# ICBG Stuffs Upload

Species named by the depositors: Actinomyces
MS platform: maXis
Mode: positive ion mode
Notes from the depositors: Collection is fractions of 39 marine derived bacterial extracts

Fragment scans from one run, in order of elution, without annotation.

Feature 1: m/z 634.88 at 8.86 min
- '635.15': 14
- '633.15': 54
- '616.98': 12
- '610.73': 15
- '295.94': 12
- '226.95': 100
- '165.12': 13
- '158.96': 46
- '137.13': 14
- '84.35': 12

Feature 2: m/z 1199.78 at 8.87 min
- '1199.78': 100
- '793.49': 26
- '399.19': 22
- '362.92': 21
- '271.97': 22
- '226.95': 49
- '219.17': 20
- '133.79': 22
- '92.40': 22
- '83.25': 24

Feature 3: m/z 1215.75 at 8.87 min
- '1215.85': 38
- '1215.76': 100
- '1215.74': 49
- '1200.99': 27
- '1189.01': 26
- '800.82': 25
- '704.84': 25
- '634.88': 29
- '430.92': 27
- '226.95': 70

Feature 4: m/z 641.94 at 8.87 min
- '641.94': 100
- '641.69': 54
- '641.57': 66
- '640.41': 44
- '639.73': 53
- '619.90': 46
- '283.26': 79
- '231.07': 44
- '226.94': 66
- '158.96': 47

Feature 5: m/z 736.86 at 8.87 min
- '736.49': 45
- '689.91': 28
- '666.51': 34
- '638.59': 32
- '601.41': 27
- '263.14': 47
- '226.95': 100
- '204.14': 28
- '171.06': 36
- '158.96': 57

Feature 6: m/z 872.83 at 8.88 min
- '728.99': 30
- '430.91': 66
- '397.26': 29
- '364.93': 32
- '331.18': 30
- '310.96': 31
- '226.95': 100
- '158.97': 30
- '151.70': 30
- '125.02': 30

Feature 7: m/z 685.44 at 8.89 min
- '685.63': 23
- '685.59': 14
- '685.43': 100
- '683.64': 24
- '683.48': 15
- '683.42': 14
- '682.78': 13
- '663.76': 13
- '226.95': 18
- '158.96': 29

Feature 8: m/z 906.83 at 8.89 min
- '430.91': 62
- '362.98': 21
- '362.92': 100
- '241.45': 22
- '227.95': 39
- '226.95': 88
- '223.99': 23
- '175.43': 21
- '158.96': 51
- '65.36': 22

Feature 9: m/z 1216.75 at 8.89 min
- '1216.76': 100
- '850.70': 20
- '652.73': 22
- '592.84': 25
- '498.88': 23
- '226.95': 51
- '208.94': 22
- '158.96': 38
- '156.99': 20
- '135.01': 20

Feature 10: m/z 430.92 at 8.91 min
- '429.31': 37
- '306.18': 35
- '233.15': 30
- '229.09': 28
- '184.91': 27
- '158.98': 26
- '158.96': 100
- '150.13': 24
- '90.99': 24
- '58.48': 26

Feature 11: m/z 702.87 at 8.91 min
- '703.15': 12
- '700.56': 15
- '700.48': 12
- '699.57': 12
- '658.66': 13
- '542.44': 12
- '362.92': 17
- '226.95': 100
- '158.96': 52
- '76.41': 11

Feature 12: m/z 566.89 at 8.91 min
- '561.03': 13
- '442.31': 12
- '375.16': 12
- '269.14': 12
- '230.93': 14
- '226.95': 66
- '158.96': 100
- '91.88': 11
- '90.98': 12
- '48.26': 12

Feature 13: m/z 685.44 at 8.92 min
- '685.81': 24
- '685.61': 31
- '685.44': 100
- '683.59': 27
- '682.61': 24
- '655.45': 26
- '292.24': 23
- '158.96': 23
- '123.89': 24
- '65.90': 24

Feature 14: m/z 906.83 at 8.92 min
- '904.60': 14
- '707.60': 12
- '623.35': 13
- '430.92': 32
- '362.93': 39
- '227.95': 18
- '226.95': 100
- '158.96': 20
- '105.51': 14
- '83.52': 12

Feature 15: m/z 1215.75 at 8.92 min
- '1215.75': 100
- '949.34': 26
- '776.37': 25
- '605.36': 24
- '408.20': 24
- '362.96': 25
- '336.47': 26
- '226.96': 30
- '161.02': 22
- '158.96': 61

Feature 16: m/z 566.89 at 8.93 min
- '565.34': 15
- '528.83': 16
- '248.93': 16
- '226.95': 100
- '188.23': 16
- '170.78': 15
- '162.95': 15
- '159.97': 18
- '158.96': 73
- '129.05': 15

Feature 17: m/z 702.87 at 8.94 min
- '688.20': 14
- '375.16': 13
- '363.93': 15
- '362.93': 17
- '227.96': 15
- '226.95': 95
- '189.08': 13
- '158.96': 100
- '149.43': 14
- '95.20': 15

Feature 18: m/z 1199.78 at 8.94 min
- '1200.12': 10
- '1199.78': 100
- '996.90': 9
- '922.57': 13
- '874.32': 10
- '779.22': 9
- '597.39': 9
- '521.18': 9
- '226.95': 13
- '219.17': 9

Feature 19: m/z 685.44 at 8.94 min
- '685.58': 32
- '685.51': 38
- '685.44': 100
- '683.44': 22
- '682.14': 23
- '666.52': 21
- '597.55': 22
- '476.29': 22
- '467.64': 24
- '226.95': 21

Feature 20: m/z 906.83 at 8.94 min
- '903.63': 13
- '602.80': 13
- '524.85': 13
- '447.92': 13
- '430.94': 21
- '430.91': 30
- '362.93': 41
- '362.54': 15
- '226.95': 100
- '158.96': 30

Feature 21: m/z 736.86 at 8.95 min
- '737.00': 25
- '716.47': 24
- '679.06': 22
- '609.39': 21
- '347.96': 20
- '329.26': 20
- '297.49': 23
- '259.10': 25
- '226.95': 100
- '77.46': 21

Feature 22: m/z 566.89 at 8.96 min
- '564.38': 17
- '555.78': 17
- '545.86': 16
- '230.93': 26
- '226.95': 89
- '189.99': 16
- '158.97': 100
- '148.70': 16
- '90.98': 27
- '88.83': 17

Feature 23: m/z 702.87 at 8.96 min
- '700.62': 12
- '699.64': 9
- '671.46': 12
- '473.43': 11
- '429.29': 11
- '362.92': 17
- '334.17': 12
- '244.95': 9
- '226.95': 100
- '158.96': 70

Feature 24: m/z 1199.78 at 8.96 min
- '1199.99': 14
- '1199.78': 100
- '921.60': 18
- '900.60': 13
- '732.42': 14
- '362.93': 14
- '339.15': 13
- '294.95': 16
- '226.95': 19
- '208.27': 13

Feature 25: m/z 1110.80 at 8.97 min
- '697.85': 19
- '638.84': 17
- '566.88': 23
- '539.71': 17
- '431.93': 17
- '430.92': 46
- '362.93': 38
- '362.85': 17
- '226.95': 100
- '158.96': 29

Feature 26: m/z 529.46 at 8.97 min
- '529.50': 30
- '529.45': 100
- '527.40': 52
- '498.39': 33
- '496.32': 30
- '370.90': 34
- '331.21': 36
- '226.96': 30
- '158.98': 33
- '137.06': 33

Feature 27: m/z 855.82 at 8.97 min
- '853.56': 44
- '656.65': 33
- '265.11': 33
- '243.94': 72
- '243.09': 33
- '242.93': 32
- '226.95': 93
- '158.97': 100
- '135.12': 36
- '123.11': 36

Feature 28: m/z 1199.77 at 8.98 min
- '1199.92': 11
- '1199.78': 100
- '1022.77': 9
- '921.56': 10
- '773.98': 8
- '362.94': 12
- '361.16': 8
- '219.17': 13
- '206.12': 10
- '158.96': 9

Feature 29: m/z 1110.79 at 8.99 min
- '704.28': 23
- '702.90': 25
- '566.88': 26
- '498.90': 35
- '434.89': 22
- '430.92': 33
- '362.92': 62
- '226.95': 100
- '220.32': 20
- '136.68': 20

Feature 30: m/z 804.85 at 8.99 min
- '779.87': 29
- '772.99': 25
- '634.88': 36
- '577.45': 27
- '543.82': 25
- '409.10': 26
- '362.92': 49
- '226.95': 100
- '183.10': 25
- '158.97': 41

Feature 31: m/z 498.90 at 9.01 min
- '497.30': 34
- '496.81': 28
- '495.58': 25
- '463.28': 26
- '226.95': 53
- '184.89': 36
- '159.97': 27
- '159.00': 27
- '158.96': 100
- '156.95': 27

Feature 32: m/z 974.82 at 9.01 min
- '765.66': 17
- '586.56': 17
- '566.90': 25
- '498.89': 28
- '468.07': 17
- '430.92': 71
- '362.92': 76
- '294.94': 29
- '226.95': 100
- '158.97': 34

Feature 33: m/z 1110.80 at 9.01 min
- '566.88': 25
- '551.50': 19
- '498.89': 34
- '430.91': 75
- '383.11': 19
- '362.93': 35
- '226.95': 100
- '206.82': 20
- '158.96': 29
- '135.00': 31

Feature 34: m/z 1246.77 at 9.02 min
- '948.71': 18
- '702.85': 25
- '430.91': 36
- '362.92': 29
- '359.01': 19
- '294.93': 17
- '226.95': 100
- '226.71': 21
- '159.54': 28
- '158.96': 51

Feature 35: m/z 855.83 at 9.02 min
- '853.76': 34
- '804.87': 29
- '736.14': 34
- '446.37': 30
- '398.89': 31
- '243.94': 62
- '226.95': 100
- '220.77': 28
- '175.96': 31
- '158.96': 38

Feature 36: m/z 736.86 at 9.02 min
- '736.48': 19
- '730.65': 20
- '659.76': 24
- '430.91': 26
- '403.23': 23
- '327.09': 19
- '314.97': 19
- '226.95': 57
- '159.97': 20
- '158.97': 100

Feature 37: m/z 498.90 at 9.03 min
- '485.39': 22
- '371.25': 19
- '291.11': 20
- '248.93': 20
- '227.96': 23
- '226.95': 100
- '184.89': 23
- '158.96': 87
- '106.95': 19
- '51.95': 19

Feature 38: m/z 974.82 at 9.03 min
- '566.90': 25
- '430.91': 41
- '366.90': 12
- '362.92': 50
- '298.92': 14
- '294.94': 13
- '226.95': 100
- '158.96': 45
- '90.98': 12
- '72.99': 12

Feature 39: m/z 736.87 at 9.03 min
- '733.65': 25
- '711.49': 27
- '430.92': 31
- '359.20': 27
- '305.15': 24
- '227.95': 25
- '226.95': 100
- '179.00': 23
- '158.96': 64
- '139.12': 23

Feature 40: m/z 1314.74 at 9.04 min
- '770.83': 42
- '702.88': 68
- '634.87': 36
- '500.85': 36
- '430.91': 38
- '375.12': 39
- '362.93': 77
- '294.94': 44
- '226.95': 100
- '147.99': 36

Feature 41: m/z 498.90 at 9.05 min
- '345.28': 21
- '253.87': 22
- '226.95': 27
- '162.94': 31
- '158.96': 100
- '157.28': 23
- '153.16': 20
- '97.79': 20
- '90.98': 37
- '64.25': 22

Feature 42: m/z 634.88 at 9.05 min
- '634.75': 12
- '553.38': 11
- '532.37': 10
- '523.41': 10
- '429.14': 10
- '269.14': 10
- '226.95': 100
- '158.96': 56
- '90.98': 11
- '48.60': 11

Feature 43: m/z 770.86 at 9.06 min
- '767.72': 12
- '575.24': 10
- '430.91': 19
- '362.92': 38
- '294.93': 10
- '228.95': 12
- '227.95': 11
- '226.95': 100
- '158.96': 38
- '108.08': 9

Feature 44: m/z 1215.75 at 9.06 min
- '1215.86': 22
- '1215.73': 100
- '771.60': 21
- '763.87': 26
- '430.90': 31
- '362.95': 26
- '362.24': 22
- '294.93': 24
- '226.95': 84
- '158.96': 35

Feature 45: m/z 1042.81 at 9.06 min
- '765.44': 18
- '702.85': 28
- '587.34': 19
- '566.88': 19
- '498.91': 23
- '430.91': 81
- '362.93': 48
- '294.93': 23
- '226.95': 100
- '158.96': 53

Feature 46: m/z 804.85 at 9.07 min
- '802.64': 31
- '575.38': 29
- '430.92': 30
- '397.24': 26
- '330.24': 34
- '309.17': 26
- '294.95': 26
- '249.11': 37
- '226.95': 100
- '158.96': 29

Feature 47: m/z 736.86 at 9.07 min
- '736.48': 23
- '733.53': 25
- '642.94': 21
- '362.92': 29
- '294.94': 29
- '227.94': 33
- '226.95': 100
- '158.97': 40
- '149.12': 22
- '114.62': 21

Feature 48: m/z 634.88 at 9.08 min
- '464.43': 13
- '302.22': 11
- '299.92': 13
- '266.89': 11
- '226.95': 73
- '200.26': 12
- '190.97': 11
- '159.97': 12
- '158.96': 100
- '90.97': 15

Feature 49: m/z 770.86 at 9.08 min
- '745.51': 8
- '583.44': 7
- '430.91': 11
- '362.92': 18
- '330.24': 7
- '257.18': 8
- '227.94': 9
- '226.95': 100
- '158.96': 56
- '112.56': 7

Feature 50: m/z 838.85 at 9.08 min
- '810.92': 8
- '498.90': 8
- '430.91': 30
- '362.93': 45
- '294.94': 16
- '227.95': 10
- '226.95': 100
- '175.32': 8
- '158.96': 33
- '91.73': 7

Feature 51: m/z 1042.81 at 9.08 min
- '566.89': 57
- '498.91': 31
- '430.91': 86
- '390.26': 21
- '363.21': 20
- '362.92': 67
- '232.16': 22
- '226.95': 100
- '201.87': 19
- '158.97': 46

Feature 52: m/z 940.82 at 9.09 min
- '670.18': 35
- '490.82': 29
- '465.22': 52
- '430.91': 48
- '362.92': 48
- '294.93': 37
- '226.95': 95
- '201.86': 30
- '171.07': 30
- '158.97': 100

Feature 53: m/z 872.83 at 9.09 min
- '634.87': 21
- '430.92': 35
- '362.93': 39
- '346.64': 22
- '242.93': 22
- '226.98': 22
- '226.95': 100
- '158.96': 54
- '103.74': 23
- '51.24': 29

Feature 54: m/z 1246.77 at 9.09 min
- '1246.80': 17
- '702.86': 22
- '634.88': 20
- '566.90': 29
- '498.90': 27
- '430.91': 36
- '362.93': 31
- '294.94': 21
- '226.95': 100
- '176.94': 17

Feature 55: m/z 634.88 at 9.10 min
- '632.88': 17
- '629.26': 15
- '598.40': 14
- '329.23': 25
- '301.30': 14
- '298.92': 22
- '226.95': 100
- '158.97': 80
- '147.00': 13
- '146.96': 14

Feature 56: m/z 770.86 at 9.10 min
- '430.91': 12
- '362.92': 15
- '329.25': 9
- '230.93': 12
- '226.95': 100
- '219.18': 9
- '179.11': 10
- '159.97': 8
- '158.96': 44
- '147.01': 8

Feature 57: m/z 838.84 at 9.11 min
- '702.87': 9
- '465.21': 8
- '430.91': 11
- '362.92': 24
- '329.24': 12
- '294.94': 14
- '226.95': 100
- '203.75': 9
- '158.96': 35
- '132.31': 8

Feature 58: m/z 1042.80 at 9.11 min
- '498.90': 18
- '465.22': 30
- '432.91': 14
- '430.92': 56
- '362.93': 23
- '329.25': 15
- '294.94': 22
- '226.95': 100
- '158.98': 20
- '158.96': 30

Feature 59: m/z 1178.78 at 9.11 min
- '498.90': 32
- '465.21': 36
- '430.92': 34
- '397.24': 23
- '367.96': 22
- '362.92': 29
- '226.95': 100
- '158.97': 38
- '149.06': 22
- '62.93': 20

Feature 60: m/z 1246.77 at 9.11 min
- '669.17': 42
- '566.88': 79
- '498.90': 42
- '465.23': 90
- '430.92': 98
- '397.23': 64
- '362.93': 100
- '329.24': 48
- '294.94': 55
- '226.95': 84

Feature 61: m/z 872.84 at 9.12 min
- '601.20': 25
- '544.47': 23
- '465.22': 49
- '370.87': 30
- '329.24': 100
- '298.92': 27
- '226.95': 93
- '158.96': 57
- '68.18': 23
- '56.61': 24

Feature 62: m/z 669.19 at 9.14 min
- '558.02': 17
- '466.22': 25
- '406.90': 19
- '397.23': 23
- '389.22': 19
- '330.25': 35
- '329.24': 100
- '226.95': 62
- '158.97': 31
- '110.64': 19

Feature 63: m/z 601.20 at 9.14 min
- '601.56': 28
- '516.33': 21
- '391.25': 29
- '330.25': 23
- '329.24': 100
- '290.53': 21
- '230.92': 31
- '227.96': 23
- '226.95': 39
- '158.96': 41

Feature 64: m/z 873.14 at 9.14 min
- '703.51': 18
- '465.22': 38
- '397.24': 23
- '362.92': 30
- '329.25': 60
- '300.91': 19
- '226.95': 100
- '172.08': 21
- '158.96': 29
- '47.53': 18

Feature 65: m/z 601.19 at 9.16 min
- '601.55': 22
- '599.55': 28
- '329.24': 100
- '294.97': 19
- '277.18': 19
- '232.93': 20
- '226.95': 33
- '222.91': 18
- '160.97': 21
- '158.96': 30

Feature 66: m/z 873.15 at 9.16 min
- '869.61': 20
- '465.21': 58
- '461.90': 21
- '362.94': 28
- '329.25': 71
- '294.95': 23
- '226.95': 100
- '156.57': 20
- '75.60': 21
- '50.64': 21

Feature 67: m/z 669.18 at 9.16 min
- '669.55': 37
- '667.50': 32
- '597.39': 34
- '430.92': 31
- '366.90': 46
- '346.86': 30
- '329.24': 100
- '226.95': 47
- '158.96': 55
- '106.95': 38

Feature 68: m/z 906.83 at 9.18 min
- '600.32': 7
- '498.90': 12
- '430.91': 12
- '362.92': 27
- '329.24': 14
- '294.94': 8
- '227.95': 13
- '226.95': 100
- '158.96': 45
- '130.87': 7

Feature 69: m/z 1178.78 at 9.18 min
- '634.89': 12
- '551.85': 11
- '499.90': 11
- '498.90': 15
- '434.90': 16
- '430.97': 15
- '362.93': 36
- '329.24': 14
- '226.95': 100
- '132.99': 12

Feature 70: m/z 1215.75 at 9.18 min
- '1215.77': 88
- '1048.24': 32
- '531.32': 25
- '503.39': 24
- '362.93': 28
- '329.24': 40
- '227.95': 28
- '226.95': 100
- '223.10': 33
- '120.76': 31

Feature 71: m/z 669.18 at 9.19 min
- '669.58': 34
- '669.44': 100
- '665.95': 32
- '565.37': 30
- '329.25': 88
- '329.24': 65
- '242.94': 34
- '226.95': 92
- '158.96': 50
- '118.88': 31

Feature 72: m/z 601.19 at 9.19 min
- '601.54': 45
- '601.50': 34
- '599.54': 38
- '467.30': 32
- '329.24': 62
- '230.93': 52
- '227.96': 43
- '226.95': 100
- '158.96': 96
- '158.75': 38

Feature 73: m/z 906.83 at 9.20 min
- '498.88': 11
- '430.91': 45
- '362.93': 38
- '294.94': 11
- '226.95': 100
- '198.65': 10
- '179.06': 10
- '158.96': 38
- '128.03': 11
- '79.73': 10

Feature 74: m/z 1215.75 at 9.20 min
- '1215.73': 81
- '964.62': 29
- '717.81': 36
- '684.27': 27
- '483.26': 41
- '430.98': 27
- '392.93': 32
- '348.19': 28
- '314.17': 29
- '226.95': 100

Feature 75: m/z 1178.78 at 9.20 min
- '875.26': 37
- '710.40': 47
- '566.89': 53
- '487.21': 40
- '430.92': 99
- '362.93': 44
- '228.96': 56
- '226.98': 37
- '226.95': 100
- '63.01': 38

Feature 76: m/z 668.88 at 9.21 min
- '669.16': 42
- '657.22': 35
- '420.83': 36
- '380.23': 30
- '329.25': 100
- '320.87': 33
- '294.94': 31
- '273.11': 37
- '226.95': 59
- '158.96': 53

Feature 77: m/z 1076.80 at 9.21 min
- '671.39': 21
- '601.19': 30
- '569.50': 26
- '517.42': 26
- '446.88': 25
- '430.92': 23
- '363.93': 21
- '270.98': 25
- '226.95': 100
- '158.96': 21

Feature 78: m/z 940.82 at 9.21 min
- '710.71': 39
- '634.88': 50
- '625.50': 36
- '430.91': 36
- '397.23': 51
- '366.91': 43
- '362.94': 52
- '329.24': 38
- '226.95': 60
- '158.96': 100

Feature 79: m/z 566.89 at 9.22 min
- '567.07': 14
- '566.69': 15
- '226.95': 100
- '158.96': 80
- '142.94': 15
- '104.33': 14
- '95.22': 15
- '90.98': 26
- '83.36': 16
- '59.20': 14

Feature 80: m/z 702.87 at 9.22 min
- '700.46': 17
- '365.20': 12
- '362.94': 13
- '253.14': 12
- '230.92': 13
- '226.95': 100
- '158.96': 65
- '146.79': 16
- '129.34': 16
- '126.37': 12

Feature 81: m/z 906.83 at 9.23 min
- '729.70': 14
- '430.91': 24
- '413.84': 14
- '362.92': 26
- '294.94': 15
- '226.95': 100
- '195.05': 13
- '190.01': 13
- '158.96': 32
- '112.64': 15

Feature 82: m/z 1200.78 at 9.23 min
- '1200.78': 74
- '734.90': 54
- '542.47': 50
- '478.83': 51
- '474.94': 57
- '362.93': 88
- '322.88': 47
- '294.94': 47
- '226.94': 100
- '158.95': 50

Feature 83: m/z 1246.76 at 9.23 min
- '763.90': 43
- '634.88': 48
- '566.88': 47
- '498.90': 43
- '430.91': 77
- '362.93': 52
- '331.63': 36
- '226.99': 41
- '226.95': 100
- '158.97': 35

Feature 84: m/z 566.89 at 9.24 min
- '564.39': 22
- '563.89': 18
- '329.31': 18
- '298.92': 17
- '281.13': 21
- '226.95': 37
- '158.96': 100
- '140.96': 17
- '90.98': 22
- '72.74': 22

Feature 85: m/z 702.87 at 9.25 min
- '669.98': 10
- '555.36': 11
- '364.19': 12
- '298.67': 10
- '294.93': 15
- '226.95': 100
- '169.19': 11
- '158.96': 38
- '142.10': 10
- '67.25': 10

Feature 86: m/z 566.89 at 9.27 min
- '445.30': 21
- '360.87': 21
- '316.22': 20
- '275.02': 27
- '256.85': 22
- '226.95': 72
- '158.96': 100
- '131.00': 25
- '90.97': 21
- '52.22': 21

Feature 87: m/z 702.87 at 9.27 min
- '670.46': 34
- '486.88': 34
- '420.87': 41
- '415.32': 36
- '288.99': 33
- '230.92': 32
- '227.95': 38
- '226.95': 100
- '195.17': 33
- '158.97': 41

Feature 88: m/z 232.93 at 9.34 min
- '232.92': 26
- '192.92': 29
- '192.43': 30
- '158.93': 100
- '142.91': 27
- '122.41': 26
- '107.23': 31
- '84.41': 26
- '68.44': 26
- '46.52': 30

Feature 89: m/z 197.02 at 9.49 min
- '176.98': 42
- '174.99': 100
- '158.97': 42
- '152.95': 61
- '144.97': 41
- '142.46': 47
- '135.95': 56
- '128.91': 43
- '122.95': 56
- '120.96': 46

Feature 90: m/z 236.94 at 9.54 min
- '198.93': 100
- '195.94': 61
- '192.94': 58
- '191.94': 59
- '183.91': 86
- '182.94': 54
- '180.92': 69
- '174.90': 71
- '172.91': 65
- '169.97': 60

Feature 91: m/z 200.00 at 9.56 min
- '176.98': 39
- '175.97': 36
- '174.98': 37
- '168.92': 52
- '160.96': 35
- '156.97': 100
- '134.94': 55
- '122.95': 46
- '116.93': 44
- '112.94': 34

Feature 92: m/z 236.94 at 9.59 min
- '234.96': 81
- '204.45': 37
- '198.93': 39
- '192.02': 35
- '177.91': 44
- '168.93': 100
- '167.91': 36
- '104.96': 34
- '51.62': 46
- '50.16': 36

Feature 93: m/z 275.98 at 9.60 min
- '235.01': 25
- '234.95': 45
- '216.94': 26
- '201.93': 33
- '198.93': 100
- '183.91': 44
- '177.91': 28
- '170.94': 25
- '167.92': 37
- '137.83': 25

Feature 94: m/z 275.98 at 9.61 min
- '234.95': 100
- '216.94': 29
- '203.94': 32
- '198.93': 33
- '195.91': 34
- '183.91': 37
- '168.92': 32
- '165.90': 35
- '160.91': 26
- '158.93': 27

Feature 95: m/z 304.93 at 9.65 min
- '269.89': 34
- '265.90': 30
- '263.91': 100
- '260.91': 29
- '251.91': 33
- '245.93': 28
- '224.38': 28
- '205.38': 30
- '204.88': 34
- '202.90': 30

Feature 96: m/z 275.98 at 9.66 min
- '251.92': 38
- '234.95': 100
- '216.94': 41
- '208.92': 52
- '199.93': 43
- '198.93': 67
- '195.91': 50
- '183.91': 47
- '167.91': 66
- '130.73': 40

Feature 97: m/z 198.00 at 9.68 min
- '192.99': 33
- '176.98': 22
- '174.98': 100
- '158.97': 38
- '156.97': 54
- '150.96': 26
- '140.96': 53
- '138.96': 63
- '122.95': 54
- '120.95': 34

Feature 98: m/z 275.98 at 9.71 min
- '268.87': 27
- '234.95': 100
- '216.94': 69
- '213.92': 43
- '198.96': 30
- '198.93': 83
- '195.91': 39
- '185.93': 34
- '183.91': 42
- '177.91': 31

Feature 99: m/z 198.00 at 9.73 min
- '176.98': 40
- '174.97': 100
- '172.96': 32
- '157.96': 48
- '156.97': 83
- '140.95': 46
- '138.96': 43
- '120.95': 32
- '106.99': 31
- '66.59': 34

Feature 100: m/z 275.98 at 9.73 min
- '236.95': 21
- '234.95': 100
- '217.94': 23
- '216.94': 20
- '203.93': 20
- '198.93': 61
- '183.91': 41
- '169.44': 19
- '132.90': 33
- '99.99': 17

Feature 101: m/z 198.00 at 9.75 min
- '176.98': 24
- '174.97': 62
- '158.98': 43
- '156.97': 100
- '138.96': 34
- '138.96': 54
- '128.41': 19
- '122.95': 23
- '120.95': 29
- '103.23': 19

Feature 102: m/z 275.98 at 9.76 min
- '235.96': 50
- '234.95': 100
- '216.94': 50
- '213.93': 29
- '198.93': 74
- '185.93': 31
- '180.92': 25
- '178.92': 29
- '168.92': 32
- '160.91': 27

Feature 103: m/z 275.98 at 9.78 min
- '234.95': 100
- '216.94': 92
- '205.91': 32
- '203.94': 30
- '198.93': 99
- '183.91': 58
- '168.92': 41
- '167.92': 51
- '165.90': 29
- '102.99': 30

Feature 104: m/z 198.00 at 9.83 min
- '176.98': 71
- '174.98': 45
- '171.46': 35
- '161.95': 33
- '156.97': 49
- '140.96': 59
- '138.95': 100
- '120.95': 62
- '106.99': 42
- '65.44': 32

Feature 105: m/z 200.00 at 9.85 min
- '191.94': 40
- '158.96': 100
- '156.97': 72
- '156.96': 52
- '150.96': 49
- '140.96': 39
- '138.96': 58
- '138.96': 37
- '126.96': 37
- '122.95': 92

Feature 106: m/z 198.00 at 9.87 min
- '176.98': 50
- '174.97': 100
- '158.97': 43
- '157.96': 39
- '156.97': 52
- '156.31': 28
- '138.96': 63
- '128.30': 32
- '122.95': 43
- '120.95': 37

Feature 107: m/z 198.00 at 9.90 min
- '176.98': 61
- '174.98': 100
- '158.97': 53
- '156.96': 96
- '150.95': 47
- '140.96': 61
- '138.96': 54
- '122.95': 88
- '120.95': 78
- '106.41': 42

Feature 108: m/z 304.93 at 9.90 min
- '263.90': 100
- '246.89': 35
- '245.90': 38
- '237.88': 28
- '227.88': 53
- '209.87': 46
- '204.45': 35
- '200.54': 28
- '139.88': 30
- '58.47': 28

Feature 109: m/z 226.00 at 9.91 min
- '184.97': 30
- '176.98': 28
- '174.98': 77
- '156.97': 67
- '147.42': 30
- '143.94': 33
- '141.97': 28
- '138.96': 100
- '113.39': 28
- '100.93': 31

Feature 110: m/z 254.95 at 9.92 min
- '234.95': 54
- '216.93': 100
- '198.92': 82
- '192.19': 34
- '185.93': 38
- '183.91': 55
- '167.92': 68
- '163.49': 31
- '138.97': 33
- '129.97': 33

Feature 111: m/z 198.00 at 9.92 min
- '176.98': 22
- '174.98': 34
- '158.97': 48
- '156.96': 36
- '140.96': 22
- '138.96': 100
- '125.34': 21
- '116.94': 20
- '106.99': 28
- '96.88': 20

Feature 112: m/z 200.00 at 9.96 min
- '176.98': 50
- '174.97': 49
- '168.92': 39
- '158.97': 29
- '156.97': 55
- '150.96': 46
- '138.95': 100
- '122.95': 61
- '120.95': 40
- '116.93': 31

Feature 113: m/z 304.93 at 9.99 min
- '282.91': 37
- '275.90': 39
- '264.91': 50
- '263.90': 100
- '262.41': 39
- '255.90': 35
- '245.90': 56
- '237.88': 84
- '227.88': 50
- '201.91': 37

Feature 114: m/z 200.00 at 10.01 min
- '176.98': 69
- '175.98': 46
- '174.98': 90
- '174.97': 64
- '158.97': 53
- '156.97': 100
- '140.96': 99
- '138.96': 98
- '134.94': 46
- '122.95': 88
